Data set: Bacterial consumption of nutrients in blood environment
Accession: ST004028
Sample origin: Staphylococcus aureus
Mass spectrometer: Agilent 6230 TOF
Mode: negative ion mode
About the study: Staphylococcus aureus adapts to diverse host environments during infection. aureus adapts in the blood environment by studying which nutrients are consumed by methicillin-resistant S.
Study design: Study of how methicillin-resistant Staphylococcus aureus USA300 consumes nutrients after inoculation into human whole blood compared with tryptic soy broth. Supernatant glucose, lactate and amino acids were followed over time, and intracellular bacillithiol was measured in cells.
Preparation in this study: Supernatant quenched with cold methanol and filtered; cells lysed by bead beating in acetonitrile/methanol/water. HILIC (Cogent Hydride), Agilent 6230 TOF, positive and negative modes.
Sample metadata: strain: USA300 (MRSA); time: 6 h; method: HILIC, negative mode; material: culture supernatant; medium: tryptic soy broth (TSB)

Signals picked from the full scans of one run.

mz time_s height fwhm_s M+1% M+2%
296.077 67 3.1e4 4 - -
121.028 67 2.8e4 5 - -
171.063 67 1.8e4 9 - -
358.078 67 1.4e4 6 - -
1056.928 67 8.6e3 6 - -
306.096 68 4.4e4 6 - -
157.045 68 4.3e4 4 - -
204.060 68 3.7e4 5 - -
252.052 68 3.3e4 7 - -
271.993 68 3.2e4 5 - -
339.088 68 2.7e4 4 - -
486.198 68 1.8e4 7 - -
365.203 68 1.7e4 4 - -
552.197 68 1.4e4 6 - -
472.198 68 1.2e4 4 - -
392.141 68 1.1e4 5 - -
488.188 68 1.1e4 5 - -
409.130 68 1.0e4 16 - -
425.123 68 8.5e3 9 - -
213.008 69 2.2e4 8 - -
161.008 69 2.1e4 6 - -
279.029 69 1.7e4 8 - -
404.135 69 1.3e4 7 - -
446.155 69 1.1e4 9 - -
520.178 69 1.0e4 6 - -
481.150 70 4.7e4 5 - -
523.127 70 3.6e4 4 - -
180.981 70 3.0e4 11 - -
185.003 70 2.7e4 4 - -
210.992 70 2.6e4 10 - -
182.997 70 2.5e4 11 - -
142.991 70 2.5e4 8 - -
348.101 70 2.3e4 8 - -
261.029 70 2.1e4 4 - -
483.138 70 2.0e4 4 - -
575.204 70 2.0e4 3 - -
197.012 70 1.8e4 7 - -
538.171 70 1.6e4 6 - -
532.202 70 1.5e4 6 - -
553.201 70 1.4e4 5 - -
259.014 70 1.3e4 9 - -
508.179 70 1.1e4 5 - -
435.170 70 1.1e4 7 - -
158.043 70 1.1e4 4 - -
327.081 70 9.3e3 5 - -
445.156 70 9.2e3 7 - -
137.968 70 9.2e3 15 - -
419.134 71 4.4e4 5 - -
304.099 71 4.1e4 4 - -
131.033 71 3.6e4 5 - -
617.231 71 3.5e4 6 33 -
1024.006 71 3.4e4 4 - -
163.040 71 2.9e4 4 - -
333.124 71 2.6e4 5 - -
354.110 71 1.7e4 5 - -
433.144 71 1.2e4 5 - -
346.099 71 1.0e4 6 - -
158.080 72 3.3e4 4 - -
246.060 72 3.1e4 12 - -
460.178 72 8.7e3 7 - -
172.096 73 3.3e4 4 - -
619.038 73 2.2e4 3 - -
547.175 73 1.6e4 8 - -
345.962 74 3.1e4 9 17 -
361.122 74 1.7e4 11 - -
130.997 74 1.7e4 9 - -
57.035 74 1.3e4 10 - -
169.984 74 6.5e3 4 - -
855.254 75 2.2e4 7 - -
391.134 75 1.2e4 9 - -
385.067 75 9.2e3 8 - -
1021.555 75 6.9e3 7 - -
672.236 76 4.4e4 5 - -
1010.026 76 3.7e4 9 23 -
142.050 76 1.7e4 9 - -
173.091 76 1.3e4 5 - -
166.964 76 1.2e4 7 - -
347.033 76 9.7e3 6 - -
531.196 76 9.3e3 7 - -
544.181 76 7.2e3 7 - -
110.976 77 4.0e4 4 - -
169.021 77 3.8e4 6 - -
375.140 77 3.1e4 10 - -
331.148 77 3.0e4 5 - -
197.806 77 3.0e4 6 - -
350.093 77 3.0e4 4 - -
118.998 77 2.7e4 8 - -
289.041 77 2.6e4 6 - -
220.075 77 2.4e4 8 - -
215.014 77 2.4e4 8 - -
232.046 77 2.3e4 7 - -
152.990 77 2.2e4 6 - -
138.860 77 2.0e4 5 - -
221.020 77 1.8e4 7 - -
369.047 77 1.8e4 12 - -
768.339 77 1.7e4 10 - -
149.996 77 1.7e4 5 - -
202.067 77 1.6e4 8 - -
352.091 77 1.6e4 4 - -
178.839 77 1.5e4 4 - -
144.062 77 1.4e4 7 - -
219.008 77 1.3e4 5 - -
258.032 77 1.2e4 7 - -
1053.870 77 1.2e4 5 - -
303.074 77 1.2e4 4 - -
71.013 77 1.2e4 7 - -
72.993 77 1.2e4 7 - -
860.312 77 1.1e4 10 52 -
528.122 77 1.0e4 4 - -
148.029 77 9.8e3 9 - -
882.294 77 9.5e3 10 - -
678.277 77 9.0e3 9 - -
661.252 77 8.1e3 6 - -
325.020 77 6.7e3 6 - -
433.133 77 6.7e3 4 - -
1054.015 77 5.9e3 4 - -
630.141 78 4.2e4 8 - -
163.025 78 3.7e4 12 - -
196.037 78 3.5e4 9 - -
434.142 78 3.4e4 11 - -
1107.047 78 2.8e4 9 - -
635.206 78 1.9e4 7 43 -
75.008 78 1.5e4 8 - -
562.188 78 1.2e4 7 - -
116.034 78 1.1e4 10 - -
713.216 78 9.9e3 6 - -
397.120 78 7.8e3 6 - -
813.258 78 7.3e3 9 - -
959.980 78 6.8e3 17 - -
231.941 78 6.1e3 4 - -
619.210 79 2.1e4 7 - -
691.232 79 1.9e4 6 - -
363.106 79 1.7e4 5 - -
219.065 79 1.7e4 8 - -
329.019 79 1.5e4 6 - -
168.020 79 1.0e4 8 - -
287.095 79 9.7e3 4 - -
773.285 79 9.7e3 11 - -
916.342 79 9.5e3 9 - -
787.296 79 6.8e3 7 - -
297.146 79 6.2e3 7 - -
570.160 79 6.1e3 5 - -
938.326 79 5.6e3 4 - -
130.046 80 2.7e4 10 - -
306.080 80 2.1e4 6 - -
189.949 80 2.1e4 8 - -
239.076 80 1.6e4 9 - -
317.118 80 1.5e4 11 - -
160.023 80 1.4e4 11 - -
651.192 80 9.8e3 10 - -
734.283 80 8.6e3 14 - -
116.925 80 7.2e3 11 - -
802.310 80 7.2e3 12 - -
478.166 80 6.3e3 4 - -
549.179 80 5.9e3 11 - -
102.019 80 5.8e3 6 - -
547.176 80 5.5e3 7 - -
401.057 81 1.6e4 6 - -
448.149 81 7.7e3 6 - -
130.953 81 7.5e3 6 - -
706.271 81 6.1e3 5 - -
276.099 82 2.6e4 5 - -
438.119 82 9.6e3 12 - -
455.132 82 9.4e3 11 - -
546.189 82 6.2e3 6 - -
392.127 83 2.9e4 11 - -
501.196 83 2.7e4 8 - -
378.156 83 2.4e4 9 - -
715.278 83 1.9e4 15 43 -
461.183 83 1.6e4 10 - -
390.167 83 1.4e4 8 - -
206.062 83 1.1e4 6 - -
584.253 83 9.1e3 10 - -
337.111 83 7.1e3 8 - -
776.326 83 7.0e3 7 - -
462.172 83 6.8e3 4 - -
616.233 83 6.0e3 6 - -
544.192 83 5.5e3 7 - -
362.146 84 2.8e4 11 - -
475.199 84 2.2e4 12 - -
454.128 84 1.2e4 7 - -
485.184 84 1.2e4 8 - -
502.192 84 7.7e3 6 - -
598.268 84 7.2e3 7 - -
703.263 84 7.2e3 4 - -
488.185 84 6.9e3 6 - -
796.306 84 6.1e3 5 - -
637.219 84 5.8e3 14 - -
425.148 84 5.7e3 6 - -
598.187 84 5.5e3 5 - -
234.046 85 2.0e4 13 - -
364.139 85 1.6e4 8 - -
441.199 85 8.2e3 9 - -
415.089 85 7.0e3 7 - -
344.115 86 7.2e3 9 - -
872.311 86 7.1e3 8 - -
343.094 86 6.5e3 7 - -
366.116 87 7.0e3 12 - -
686.181 87 6.8e3 6 - -
514.108 88 4.4e4 11 - -
